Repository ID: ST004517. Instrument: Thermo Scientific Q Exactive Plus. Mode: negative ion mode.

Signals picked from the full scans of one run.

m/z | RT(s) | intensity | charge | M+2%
827.187 | 787 | 1.2e5 | 1 | -
801.193 | 787 | 1.2e5 | - | -
631.385 | 788 | 3.3e5 | 1 | -
577.135 | 788 | 2.0e5 | - | -
699.137 | 788 | 1.8e5 | 1 | -
311.223 | 788 | 1.6e5 | 1 | -
538.309 | 788 | 9.8e4 | - | -
603.297 | 789 | 2.6e5 | 1 | -
977.253 | 789 | 1.2e5 | 1 | -
642.308 | 789 | 1.1e5 | 1 | -
577.375 | 790 | 3.8e5 | 1 | -
443.349 | 790 | 1.7e5 | 1 | -
784.214 | 790 | 1.7e5 | 1 | -
258.916 | 790 | 1.5e5 | - | -
505.257 | 790 | 1.4e5 | 1 | -
487.343 | 790 | 1.2e5 | - | -
155.874 | 790 | 9.8e4 | - | -
102.949 | 790 | 9.0e4 | - | -
617.155 | 790 | 1.2e6 | - | -
656.166 | 790 | 6.7e5 | 1 | -
575.120 | 790 | 5.5e5 | 1 | -
634.146 | 790 | 3.7e5 | 1 | -
520.266 | 790 | 1.6e5 | - | -
496.268 | 790 | 1.3e5 | 1 | -
509.297 | 790 | 1.2e5 | - | -
762.192 | 790 | 1.0e5 | - | -
607.126 | 790 | 9.0e4 | - | -
190.929 | 791 | 8.5e5 | 1 | 17
146.939 | 791 | 4.9e5 | - | -
185.950 | 791 | 2.1e5 | - | -
323.223 | 791 | 1.5e5 | - | -
333.136 | 791 | 1.1e5 | - | -
614.123 | 792 | 5.6e5 | 1 | -
470.349 | 792 | 2.3e5 | 1 | -
277.144 | 792 | 1.6e5 | - | -
665.120 | 792 | 1.2e5 | - | -
763.171 | 792 | 1.2e5 | 1 | -
326.903 | 792 | 1.2e5 | - | -
146.923 | 792 | 8.9e4 | - | -
499.310 | 793 | 1.1e6 | 1 | 4
447.312 | 793 | 4.8e5 | 1 | -
464.160 | 793 | 3.8e5 | 1 | -
425.149 | 793 | 2.4e5 | - | -
520.364 | 793 | 2.2e5 | 1 | -
608.318 | 793 | 1.6e5 | 1 | -
579.342 | 793 | 1.5e5 | - | -
361.133 | 793 | 1.5e5 | - | -
379.144 | 793 | 9.1e4 | - | -
681.168 | 794 | 8.3e5 | 1 | 4
720.179 | 794 | 4.3e5 | 1 | -
698.158 | 794 | 2.8e5 | 1 | -
449.328 | 794 | 2.5e5 | 1 | -
495.333 | 794 | 1.9e5 | 1 | -
407.138 | 794 | 1.2e5 | - | -
287.972 | 794 | 9.6e4 | - | -
827.186 | 794 | 1.1e5 | 1 | -
295.228 | 795 | 7.4e5 | 1 | -
767.391 | 795 | 7.3e5 | 1 | 10
527.305 | 795 | 3.8e5 | 1 | -
716.371 | 795 | 3.2e5 | 1 | -
806.403 | 795 | 2.1e5 | 1 | -
689.352 | 795 | 1.7e5 | 1 | -
653.375 | 795 | 1.4e5 | - | -
479.338 | 795 | 1.3e5 | - | -
835.380 | 795 | 1.2e5 | - | -
729.132 | 795 | 1.2e5 | - | -
419.280 | 795 | 1.0e5 | - | -
573.380 | 795 | 9.5e4 | - | -
753.322 | 795 | 9.3e4 | - | -
700.156 | 796 | 1.1e6 | 1 | -
391.226 | 796 | 7.0e5 | - | -
124.002 | 796 | 5.9e5 | 1 | -
101.981 | 796 | 5.1e5 | - | -
678.135 | 796 | 4.9e5 | - | -
173.926 | 796 | 1.6e5 | - | -
270.208 | 796 | 1.5e5 | 1 | -
168.987 | 796 | 1.4e5 | - | -
577.375 | 796 | 1.4e5 | - | -
550.111 | 796 | 1.9e5 | - | -
402.286 | 796 | 1.0e5 | - | -
441.297 | 796 | 8.9e4 | - | -
725.396 | 797 | 6.9e5 | 1 | 11
905.616 | 797 | 4.4e5 | - | -
784.214 | 797 | 2.6e5 | - | -
647.380 | 797 | 2.4e5 | 1 | -
588.253 | 797 | 2.2e5 | - | -
538.179 | 797 | 1.5e5 | - | -
759.533 | 797 | 1.5e5 | 1 | -
762.192 | 797 | 1.3e5 | - | -
764.429 | 797 | 1.0e5 | - | -
510.289 | 798 | 8.0e5 | 1 | -
764.190 | 798 | 5.4e5 | 1 | -
100.934 | 798 | 3.9e5 | - | -
559.276 | 798 | 3.7e5 | 1 | -
561.328 | 798 | 3.4e5 | - | -
742.148 | 798 | 2.6e5 | - | -
537.294 | 798 | 2.4e5 | 1 | -
552.203 | 798 | 1.9e5 | 1 | -
255.233 | 798 | 1.3e5 | 1 | -
492.346 | 798 | 1.2e5 | 1 | -
600.339 | 798 | 9.6e4 | - | -
537.257 | 798 | 8.9e4 | - | -
329.189 | 798 | 8.9e4 | - | -
725.157 | 799 | 1.1e6 | 1 | -
392.229 | 799 | 1.4e5 | 1 | -
269.212 | 799 | 9.0e4 | 1 | -
271.228 | 799 | 6.7e5 | 1 | -
745.180 | 799 | 4.7e5 | 1 | 4
809.216 | 799 | 3.6e5 | 1 | -
572.131 | 799 | 2.8e5 | 1 | -
947.647 | 799 | 2.7e5 | 1 | 17
1035.703 | 800 | 7.7e5 | 1 | 18
614.123 | 800 | 4.5e5 | - | -
446.291 | 800 | 3.3e5 | 1 | -
480.307 | 800 | 3.3e5 | 1 | -
825.488 | 800 | 2.9e5 | 1 | 13
557.320 | 800 | 2.4e5 | 1 | -
647.329 | 800 | 2.3e5 | 1 | -
676.305 | 800 | 1.9e5 | 1 | 15
848.253 | 800 | 1.7e5 | 1 | -
686.260 | 800 | 1.3e5 | 1 | 45
449.327 | 800 | 1.1e5 | - | -
612.260 | 800 | 1.1e5 | 1 | -
97.440 | 800 | 1.1e5 | - | -
409.235 | 800 | 9.2e4 | - | -
665.119 | 800 | 9.0e4 | - | -
828.205 | 801 | 3.1e5 | 1 | -
465.322 | 801 | 2.3e5 | 1 | -
790.583 | 801 | 1.5e5 | - | -
571.289 | 801 | 7.7e5 | 1 | 7
789.193 | 801 | 4.5e5 | 1 | -
845.243 | 801 | 2.2e5 | 1 | -
363.215 | 801 | 2.0e5 | 1 | -
478.294 | 801 | 1.7e5 | 1 | -
479.338 | 801 | 1.4e5 | 1 | -
431.220 | 801 | 9.5e4 | - | -
873.256 | 802 | 1.3e5 | 1 | -
518.250 | 802 | 1.1e5 | - | -
678.135 | 803 | 7.1e5 | 1 | -
529.302 | 803 | 5.2e5 | 1 | -
701.159 | 803 | 3.6e5 | - | -
566.347 | 803 | 3.4e5 | 1 | -
581.014 | 803 | 1.7e5 | - | -
651.117 | 803 | 1.5e5 | 1 | 32
853.232 | 803 | 1.2e5 | 1 | -
571.139 | 803 | 1.2e5 | - | -
583.011 | 803 | 1.1e5 | - | -
588.130 | 803 | 9.2e4 | - | -
429.297 | 805 | 7.3e5 | 1 | 4
221.155 | 805 | 2.5e5 | - | -
285.207 | 805 | 9.2e4 | - | -
764.430 | 805 | 3.3e5 | 1 | -
793.407 | 805 | 2.0e5 | 1 | -
439.247 | 805 | 1.4e5 | 1 | -
729.133 | 805 | 1.3e5 | 1 | -
80.602 | 805 | 1.1e5 | - | -
635.152 | 806 | 7.2e5 | - | -
742.148 | 806 | 4.6e5 | 1 | -
561.328 | 806 | 3.0e5 | 1 | -
652.142 | 806 | 1.7e5 | - | -
937.272 | 806 | 9.8e4 | 1 | -
674.163 | 807 | 2.8e5 | 1 | -
485.116 | 807 | 2.0e5 | 1 | 13
645.026 | 807 | 1.6e5 | - | -
259.192 | 807 | 1.1e5 | - | -
647.023 | 807 | 1.0e5 | - | -
621.125 | 807 | 6.1e5 | 1 | -
517.353 | 807 | 5.1e5 | 1 | 7
471.348 | 807 | 4.2e5 | 1 | -
1197.275 | 807 | 3.9e5 | 1 | 32
539.336 | 807 | 2.3e5 | - | -
80.012 | 807 | 1.5e5 | - | -
267.197 | 807 | 1.1e5 | 1 | -
715.129 | 807 | 1.1e5 | - | -
80.575 | 807 | 9.3e4 | - | -
339.254 | 807 | 9.2e4 | - | -
625.343 | 808 | 1.4e5 | 1 | -
793.168 | 808 | 1.2e5 | 1 | -
699.164 | 809 | 8.5e5 | - | -
247.170 | 809 | 7.0e5 | 1 | -
738.175 | 809 | 5.0e5 | 1 | -
303.218 | 809 | 3.9e5 | - | -
243.197 | 809 | 3.6e5 | 1 | -
499.310 | 809 | 2.6e5 | 1 | -
716.155 | 809 | 2.4e5 | - | -
271.228 | 809 | 1.1e5 | - | -
828.205 | 810 | 7.2e5 | 1 | 6
806.183 | 810 | 3.3e5 | 1 | -
365.231 | 810 | 1.5e5 | - | -
809.216 | 810 | 1.5e5 | - | -
504.271 | 810 | 1.3e5 | - | -
523.348 | 810 | 1.1e5 | - | -
779.164 | 810 | 1.0e5 | - | -
347.244 | 810 | 5.4e5 | - | -
391.270 | 810 | 4.8e5 | 1 | -
435.296 | 810 | 3.0e5 | - | -
634.334 | 810 | 2.5e5 | 1 | -
605.357 | 810 | 2.3e5 | 1 | -
479.322 | 810 | 2.2e5 | - | -
438.300 | 810 | 1.8e5 | 1 | -
529.302 | 810 | 1.7e5 | - | -
462.181 | 810 | 1.0e5 | 1 | -
763.199 | 811 | 4.8e5 | - | -
802.211 | 811 | 4.6e5 | 1 | -
780.190 | 811 | 1.9e5 | - | -
853.232 | 812 | 6.8e5 | 1 | 5
892.245 | 812 | 3.4e5 | 1 | -
870.223 | 812 | 2.1e5 | 1 | -
524.336 | 812 | 1.8e5 | 1 | -
466.294 | 812 | 1.0e5 | - | -
537.328 | 813 | 1.0e6 | 1 | -
597.133 | 813 | 5.0e5 | 1 | 7
576.339 | 813 | 2.7e5 | 1 | -
636.144 | 813 | 1.3e5 | 1 | -
600.339 | 813 | 1.2e5 | 1 | -
561.328 | 813 | 5.8e5 | 1 | -
917.249 | 813 | 4.1e5 | 1 | -
827.214 | 813 | 3.3e5 | - | -
866.251 | 813 | 3.1e5 | 1 | -
373.045 | 813 | 2.9e5 | - | -
307.122 | 813 | 2.8e5 | 1 | -
956.244 | 813 | 2.0e5 | 1 | -
844.230 | 813 | 1.7e5 | - | -
934.240 | 813 | 1.3e5 | 1 | -
404.302 | 813 | 1.2e5 | - | -
443.313 | 813 | 1.0e5 | 1 | -
625.344 | 814 | 6.8e5 | 1 | -
526.352 | 814 | 3.3e5 | 1 | -
276.197 | 814 | 1.7e5 | - | -
508.356 | 814 | 1.5e5 | - | -
664.355 | 814 | 1.4e5 | 1 | -
460.307 | 814 | 9.9e4 | - | -
365.231 | 815 | 5.9e5 | 1 | -
700.156 | 815 | 5.1e5 | 1 | -
678.135 | 815 | 2.4e5 | 1 | -
433.219 | 815 | 1.5e5 | - | -
518.289 | 815 | 1.2e5 | 1 | -
817.577 | 815 | 9.2e4 | 1 | 15
981.246 | 815 | 2.5e5 | 1 | -
930.267 | 815 | 2.2e5 | 1 | -
891.254 | 815 | 1.8e5 | - | -
522.284 | 815 | 1.4e5 | 1 | -
908.246 | 815 | 1.2e5 | - | -
1020.258 | 815 | 1.0e5 | 1 | -
998.237 | 815 | 9.0e4 | - | -
115.921 | 816 | 6.3e5 | - | -
328.250 | 816 | 4.0e5 | 1 | -
293.212 | 816 | 1.8e5 | 1 | -
645.026 | 816 | 1.6e5 | - | -
168.987 | 816 | 1.3e5 | - | -
589.375 | 816 | 1.2e5 | - | -
499.379 | 816 | 9.6e4 | - | -
538.179 | 817 | 5.9e5 | 1 | 16
764.191 | 817 | 5.7e5 | 1 | 5
405.276 | 817 | 3.8e5 | - | -
742.148 | 817 | 2.8e5 | 1 | -
435.151 | 817 | 2.0e5 | 1 | -
1045.261 | 817 | 1.2e5 | - | -
994.264 | 817 | 1.0e5 | - | -
383.255 | 817 | 8.9e4 | - | -
284.223 | 817 | 2.5e5 | - | -
408.275 | 817 | 1.0e5 | - | -
285.243 | 817 | 9.3e4 | - | -
465.286 | 818 | 5.1e5 | - | -
234.150 | 818 | 2.2e5 | - | -
709.039 | 818 | 1.4e5 | 1 | 66
384.275 | 818 | 1.2e5 | - | -
505.302 | 819 | 1.1e6 | 1 | 5
789.193 | 819 | 1.0e6 | 1 | -
828.205 | 819 | 5.0e5 | 1 | -
466.293 | 819 | 4.4e5 | 1 | -
499.310 | 819 | 3.8e5 | 1 | -
806.184 | 819 | 2.9e5 | - | -
212.937 | 819 | 2.0e5 | - | -
270.943 | 819 | 1.9e5 | - | -
251.948 | 819 | 1.5e5 | - | -
639.276 | 820 | 5.2e5 | 1 | 10
462.299 | 820 | 3.1e5 | 1 | -
678.287 | 820 | 2.4e5 | 1 | 12
707.264 | 820 | 9.6e4 | 1 | -
853.232 | 821 | 6.7e5 | 1 | -
892.245 | 821 | 3.9e5 | 1 | 5
870.223 | 821 | 2.5e5 | 1 | -
917.248 | 821 | 4.4e5 | 1 | 6
956.243 | 821 | 2.4e5 | 1 | 9
934.239 | 821 | 1.7e5 | 1 | -
84.009 | 822 | 5.9e5 | - | -
471.348 | 822 | 3.1e5 | 1 | -
554.346 | 822 | 3.0e5 | 1 | 6
517.354 | 822 | 2.6e5 | 1 | 6
539.335 | 822 | 2.5e5 | - | -
607.323 | 822 | 9.5e4 | 1 | -
593.371 | 823 | 2.0e5 | 1 | -
981.246 | 823 | 2.4e5 | 1 | 9
1020.258 | 823 | 1.6e5 | 1 | -
998.236 | 823 | 1.1e5 | 1 | -
537.328 | 823 | 7.1e5 | 1 | -
645.325 | 823 | 2.0e5 | 1 | -
576.339 | 823 | 1.6e5 | 1 | -
601.338 | 824 | 1.7e5 | 1 | -
563.343 | 824 | 1.1e5 | 1 | -
481.299 | 824 | 1.4e5 | 1 | -
165.041 | 825 | 2.5e5 | - | -
1045.261 | 826 | 1.7e5 | 1 | 7
891.254 | 826 | 1.2e5 | - | -
1109.255 | 826 | 1.3e5 | 1 | -
712.552 | 826 | 1.3e5 | 1 | -
129.976 | 826 | 1.2e5 | - | -
248.961 | 827 | 2.1e5 | 1 | -
727.412 | 827 | 1.3e5 | 1 | 10
505.302 | 828 | 3.3e5 | 1 | 5
432.279 | 828 | 9.6e4 | 1 | -
491.244 | 828 | 1.1e5 | 1 | -
510.284 | 828 | 9.7e4 | 1 | -
295.228 | 829 | 1.9e5 | 1 | -
531.317 | 829 | 1.0e5 | 1 | -
504.318 | 829 | 1.5e5 | 1 | -
311.202 | 830 | 1.1e6 | 1 | -
151.996 | 830 | 2.9e5 | - | -
317.233 | 830 | 2.6e5 | 1 | -
361.260 | 830 | 5.3e5 | 1 | -
537.363 | 830 | 1.1e5 | - | -
635.380 | 830 | 9.8e4 | - | -
593.369 | 831 | 3.6e5 | 1 | -
449.312 | 831 | 3.2e5 | 1 | -
576.339 | 831 | 2.8e5 | 1 | 9
656.250 | 831 | 2.8e5 | 1 | -
493.338 | 831 | 2.0e5 | 1 | -
342.265 | 831 | 1.8e5 | 1 | -
84.009 | 832 | 1.1e6 | - | -
301.166 | 832 | 6.7e5 | 1 | -
480.310 | 832 | 3.8e5 | 1 | -
405.286 | 832 | 3.8e5 | 1 | -
337.143 | 832 | 3.7e5 | 1 | 35
180.973 | 832 | 2.4e5 | - | -
287.971 | 832 | 2.0e5 | 1 | -
173.978 | 832 | 1.6e5 | - | -
450.299 | 832 | 1.3e5 | 1 | -
249.150 | 832 | 1.3e5 | - | -
316.948 | 832 | 1.3e5 | - | -
917.248 | 832 | 1.2e5 | 1 | -
789.193 | 832 | 1.2e5 | 1 | -
853.232 | 832 | 1.1e5 | - | -
384.275 | 832 | 1.0e5 | - | -
631.385 | 833 | 2.7e5 | 1 | -
152.978 | 833 | 2.2e5 | - | -
433.236 | 833 | 1.5e5 | 1 | -
475.343 | 833 | 1.4e5 | 1 | -
355.959 | 833 | 1.2e5 | 1 | -
258.995 | 833 | 1.1e5 | - | -
507.273 | 834 | 5.5e5 | 1 | -
462.180 | 834 | 2.2e5 | 1 | -
563.343 | 834 | 1.9e5 | 1 | -
219.984 | 834 | 1.6e5 | 1 | -
981.245 | 834 | 9.0e4 | 1 | -
353.212 | 835 | 7.4e5 | 1 | -
663.411 | 835 | 2.7e5 | 1 | 10
356.187 | 835 | 2.2e5 | - | -
326.982 | 835 | 1.4e5 | - | -
569.333 | 835 | 1.0e5 | - | -
568.362 | 836 | 2.7e5 | 1 | 6
367.246 | 837 | 1.1e6 | 1 | 3
413.095 | 837 | 3.3e5 | 1 | -
435.234 | 837 | 2.3e5 | 1 | -
525.307 | 837 | 1.9e5 | 1 | -
597.272 | 837 | 1.7e5 | - | -
345.265 | 837 | 1.6e5 | - | -
406.257 | 837 | 1.3e5 | 1 | -
384.275 | 837 | 1.3e5 | 1 | -
474.245 | 837 | 1.2e5 | 1 | -
399.184 | 837 | 1.0e5 | - | -
335.236 | 837 | 9.8e4 | - | -
386.291 | 837 | 4.8e5 | 1 | -
593.370 | 837 | 4.4e5 | 1 | 7
425.302 | 837 | 2.7e5 | 1 | -
766.445 | 837 | 2.4e5 | 1 | 12
795.423 | 837 | 1.2e5 | 1 | -
546.281 | 837 | 1.2e5 | 1 | -
531.318 | 837 | 9.1e4 | 1 | -
389.270 | 839 | 4.7e5 | 1 | -
481.281 | 839 | 2.8e5 | 1 | -
483.242 | 839 | 1.2e5 | 1 | -
298.006 | 839 | 1.5e5 | 1 | -
379.156 | 839 | 1.1e5 | 1 | -
342.265 | 840 | 1.3e5 | - | -
324.218 | 840 | 1.1e5 | 1 | -
358.252 | 841 | 9.4e5 | 1 | 31
144.923 | 841 | 6.3e5 | - | -
385.271 | 841 | 4.7e5 | 1 | -
437.254 | 841 | 4.4e5 | 1 | -
563.344 | 841 | 4.3e5 | 1 | 8
548.297 | 841 | 2.7e5 | 1 | -
587.308 | 841 | 1.6e5 | 1 | -
322.275 | 841 | 1.5e5 | 1 | -
602.355 | 841 | 1.3e5 | 1 | -
597.272 | 842 | 1.5e5 | 1 | -
309.174 | 843 | 7.5e5 | 1 | -
524.299 | 843 | 1.9e5 | 1 | -
504.318 | 843 | 1.6e5 | 1 | -
491.244 | 844 | 1.5e5 | 1 | 6
